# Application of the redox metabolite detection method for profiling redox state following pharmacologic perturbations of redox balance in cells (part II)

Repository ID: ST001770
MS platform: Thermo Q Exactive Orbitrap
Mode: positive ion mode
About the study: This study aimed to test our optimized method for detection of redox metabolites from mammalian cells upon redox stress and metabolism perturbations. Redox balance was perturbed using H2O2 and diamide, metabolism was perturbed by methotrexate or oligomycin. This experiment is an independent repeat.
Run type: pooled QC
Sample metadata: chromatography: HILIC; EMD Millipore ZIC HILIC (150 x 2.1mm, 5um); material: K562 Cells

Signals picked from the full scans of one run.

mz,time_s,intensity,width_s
180.087,473,1.1e5,15
173.092,473,1.0e5,15
212.105,473,6.6e4,13
277.089,473,6.1e4,9
214.960,473,6.1e4,18
212.087,473,5.9e4,28
194.140,473,5.4e4,44
145.050,473,5.1e4,13
350.326,473,4.2e4,55
185.117,473,3.6e4,35
394.352,473,3.6e4,9
335.157,473,3.6e4,13
237.170,473,3.3e4,15
200.165,473,3.3e4,20
273.253,473,3.2e4,15
188.035,476,1.1e5,13
192.978,476,9.2e4,18
414.140,476,6.8e4,15
137.082,476,5.4e4,79
156.138,476,4.3e4,24
198.983,476,4.2e4,11
251.054,476,3.6e4,15
115.095,476,3.4e4,20
217.107,476,3.4e4,17
177.055,476,3.0e4,9
91.054,476,2.9e4,9
210.998,478,6.9e4,59
212.999,478,5.7e4,9
221.139,478,4.0e4,31
233.175,478,4.0e4,20
283.175,478,3.5e4,13
137.107,480,3.1e4,15
234.982,482,7.6e4,35
212.105,482,6.0e4,15
236.150,482,4.3e4,13
240.180,482,3.6e4,22
445.165,482,3.4e4,11
179.129,482,3.2e4,22
135.080,482,3.0e4,13
245.150,482,2.8e4,15
170.964,484,7.7e4,13
164.067,484,5.9e4,59
168.077,484,5.4e4,22
139.112,484,5.1e4,59
100.076,484,5.0e4,81
278.202,484,4.5e4,11
230.006,484,4.4e4,20
471.105,484,4.3e4,9
290.269,484,4.0e4,11
214.180,484,3.8e4,9
365.207,484,3.7e4,13
153.051,484,3.6e4,11
192.138,484,3.5e4,11
229.235,484,3.2e4,9
197.154,484,3.2e4,15
73.065,484,3.1e4,13
144.175,487,4.3e4,35
171.100,487,3.9e4,11
202.069,487,3.6e4,13
177.149,487,3.4e4,31
232.155,487,2.7e4,15
247.057,489,7.9e4,13
209.069,489,4.4e4,17
289.248,489,4.2e4,37
449.366,489,4.1e4,24
221.042,493,1.0e5,17
147.092,493,4.7e4,44
259.092,493,4.3e4,9
180.102,493,4.3e4,20
465.377,493,3.8e4,9
193.108,493,3.7e4,9
130.086,493,3.1e4,15
680.967,495,1.4e5,13
702.948,495,1.1e5,13
183.086,495,1.1e5,15
397.978,495,9.7e4,15
364.063,495,8.2e4,15
323.012,495,8.1e4,15
574.057,495,6.1e4,13
538.163,495,5.7e4,83
290.269,495,5.7e4,26
273.000,495,5.5e4,11
545.049,495,5.2e4,11
287.221,495,5.1e4,61
228.123,495,4.8e4,52
229.957,495,4.6e4,9
143.154,495,4.4e4,13
403.305,495,4.2e4,24
207.124,495,3.9e4,24
126.091,495,3.6e4,11
306.300,495,3.4e4,11
492.404,495,3.4e4,17
206.139,495,3.3e4,15
197.154,495,3.2e4,24
180.113,495,3.2e4,9
195.138,495,3.1e4,13
214.180,495,3.0e4,11
212.105,497,8.1e4,13
378.943,497,6.6e4,15
521.014,497,6.5e4,9
